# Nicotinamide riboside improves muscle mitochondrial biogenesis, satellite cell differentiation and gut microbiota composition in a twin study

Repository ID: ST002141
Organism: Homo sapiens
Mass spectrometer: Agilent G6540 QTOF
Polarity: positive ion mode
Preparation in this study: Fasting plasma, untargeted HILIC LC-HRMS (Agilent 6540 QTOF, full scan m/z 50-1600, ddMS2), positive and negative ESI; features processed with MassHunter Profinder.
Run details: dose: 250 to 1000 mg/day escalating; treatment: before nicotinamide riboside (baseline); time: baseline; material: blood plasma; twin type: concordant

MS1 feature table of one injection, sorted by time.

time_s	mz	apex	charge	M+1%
689	126.109	4.6e2	-	-
689	125.071	4.1e2	-	-
689	586.463	4.0e2	-	-
689	337.326	7.5e2	-	-
689	410.348	6.7e2	-	-
689	89.060	5.7e2	-	-
689	629.500	5.5e2	-	-
689	542.436	4.6e2	-	-
690	322.284	9.0e2	-	-
690	334.308	7.9e2	-	-
690	195.184	7.1e2	-	-
690	365.344	6.2e2	-	-
690	294.246	5.2e2	-	-
690	528.431	3.9e2	-	-
690	147.055	5.8e2	-	-
690	437.374	4.7e2	-	-
690	408.332	4.0e2	-	-
691	300.226	4.4e2	-	-
692	178.122	6.3e2	-	-
692	312.162	4.9e2	-	-
692	256.177	4.8e2	-	-
692	199.180	4.4e2	-	-
692	381.341	1.0e3	-	-
692	216.196	6.1e2	-	-
692	138.054	4.0e2	-	-
692	211.171	3.9e2	-	-
693	245.193	6.4e2	-	-
693	234.097	5.8e2	-	-
693	172.134	4.7e2	-	-
694	64.016	7.5e2	-	-
694	716.552	4.6e2	-	-
695	227.174	1.9e3	-	-
695	218.077	8.7e2	-	-
695	280.239	4.9e2	-	-
695	484.398	4.6e2	-	-
695	124.039	4.4e2	-	-
695	341.356	4.2e2	-	-
695	223.217	6.0e2	-	-
695	290.284	5.7e2	-	-
695	349.293	4.4e2	-	-
696	251.156	8.8e2	-	-
696	566.565	4.5e2	-	-
696	224.132	4.5e2	-	-
696	256.225	4.1e2	-	-
696	572.456	3.9e2	-	-
696	337.322	7.5e2	-	-
696	110.059	5.9e2	-	-
697	557.445	8.7e2	-	-
697	294.254	5.1e2	-	-
697	422.348	4.5e2	-	-
697	147.090	4.3e2	-	-
698	497.424	1.1e3	-	-
698	195.148	9.5e2	-	-
698	107.070	4.4e2	-	-
698	586.452	4.3e2	-	-
698	394.165	9.6e2	-	-
698	279.159	5.4e2	-	-
698	379.326	5.1e2	-	-
698	234.097	4.8e2	-	-
698	359.097	3.8e2	-	-
699	334.310	6.9e2	-	-
699	408.331	5.5e2	-	-
699	410.348	5.2e2	-	-
699	172.098	4.7e2	-	-
699	200.200	3.9e2	-	-
700	378.324	1.2e3	-	-
700	150.075	5.3e2	-	-
700	676.678	5.3e2	-	-
700	542.426	4.8e2	-	-
700	255.208	4.7e2	-	-
700	227.154	1.0e3	-	-
700	169.086	5.6e2	-	-
700	484.382	4.9e2	-	-
700	131.082	4.7e2	-	-
700	297.244	4.4e2	-	-
700	133.103	4.0e2	-	-
701	171.149	5.5e2	-	-
701	223.988	4.5e2	-	-
701	456.349	4.4e2	-	-
701	195.150	1.2e3	-	-
701	267.225	5.8e2	-	-
701	225.124	5.1e2	-	-
701	283.180	4.8e2	-	-
701	356.316	4.6e2	-	-
701	135.055	4.1e2	-	-
701	268.226	4.1e2	-	-
701	197.127	4.1e2	-	-
701	421.353	4.0e2	-	-
701	406.198	3.9e2	-	-
702	153.139	5.9e2	-	-
702	245.193	5.6e2	-	-
702	196.127	5.4e2	-	-
702	198.158	4.7e2	-	-
702	218.079	4.6e2	-	-
702	528.420	4.2e2	-	-
702	716.543	4.2e2	-	-
702	311.184	3.8e2	-	-
703	226.180	2.2e3	-	-
703	484.408	4.8e2	-	-
703	392.289	5.6e2	-	-
703	396.330	5.2e2	-	-
703	149.070	4.7e2	-	-
703	548.402	4.0e2	-	-
704	224.128	6.1e2	-	-
704	111.091	6.0e2	-	-
704	211.169	4.6e2	-	-
704	645.500	4.5e2	-	-
704	312.157	5.0e2	-	-
704	124.038	4.7e2	-	-
704	147.090	3.9e2	-	-
705	193.142	7.7e2	-	-
705	280.239	5.6e2	-	-
705	372.276	5.3e2	-	-
705	746.561	5.1e2	-	-
706	200.165	5.6e2	-	-
706	352.325	4.7e2	-	-
706	496.343	4.3e2	-	-
706	167.116	4.2e2	-	-
706	343.296	4.2e2	-	-
706	381.341	1.1e3	-	-
706	429.338	6.5e2	-	-
706	112.039	6.0e2	-	-
707	262.253	8.3e2	-	-
707	528.431	5.3e2	-	-
707	369.347	5.2e2	-	-
707	356.077	4.9e2	-	-
707	350.294	4.5e2	-	-
707	208.134	5.9e2	-	-
707	732.543	4.1e2	-	-
708	251.185	7.4e2	-	-
708	227.210	4.8e2	-	-
708	128.107	4.8e2	-	-
708	199.181	4.6e2	-	-
708	202.144	4.0e2	-	-
709	349.294	6.3e2	-	-
709	410.351	5.7e2	-	-
709	234.097	5.7e2	-	-
709	508.543	4.0e2	-	-
709	268.228	3.9e2	-	-
709	255.203	3.9e2	-	-
709	243.208	8.1e2	-	-
709	313.328	7.2e2	-	-
709	152.117	7.2e2	-	-
709	372.273	7.1e2	-	-
709	213.141	7.0e2	-	-
709	228.231	5.4e2	-	-
709	89.060	4.6e2	-	-
710	440.386	4.0e2	-	-
710	178.124	4.0e2	-	-
711	111.055	8.2e2	-	-
711	242.177	5.1e2	-	-
711	252.122	4.7e2	-	-
711	155.116	4.6e2	-	-
711	383.400	4.6e2	-	-
711	284.225	3.9e2	-	-
711	242.223	8.5e2	-	-
711	572.454	4.3e2	-	-
711	394.315	4.1e2	-	-
712	239.150	1.1e3	-	-
712	234.099	6.3e2	-	-
712	114.065	5.3e2	-	-
712	252.206	4.6e2	-	-
712	211.172	4.3e2	-	-
712	240.198	4.1e2	-	-
712	340.352	1.6e3	-	-
712	466.374	4.2e2	-	-
713	422.346	5.7e2	-	-
714	251.153	7.5e2	-	-
714	354.336	7.0e2	-	-
714	306.278	5.5e2	-	-
714	703.538	5.1e2	-	-
714	172.133	5.1e2	-	-
714	223.179	4.1e2	-	-
714	279.277	4.0e2	-	-
714	214.181	7.7e2	-	-
714	167.154	4.9e2	-	-
714	498.395	4.6e2	-	-
715	227.132	4.6e2	-	-
715	172.097	6.1e2	-	-
715	185.165	5.8e2	-	-
715	145.076	5.5e2	-	-
715	186.146	5.5e2	-	-
715	344.229	5.1e2	-	-
715	711.207	4.2e2	-	-
715	340.284	3.8e2	-	-
716	141.102	5.9e2	-	-
716	382.338	4.9e2	-	-
716	170.126	4.1e2	-	-
717	257.221	9.9e2	-	-
717	256.174	8.0e2	-	-
717	230.175	6.9e2	-	-
717	234.095	4.7e2	-	-
717	297.244	4.4e2	-	-
717	283.281	4.3e2	-	-
717	147.054	4.1e2	-	-
717	520.338	4.0e2	-	-
717	199.129	1.3e3	-	-
717	114.065	7.8e2	-	-
717	566.569	5.6e2	-	-
717	508.540	4.3e2	-	-
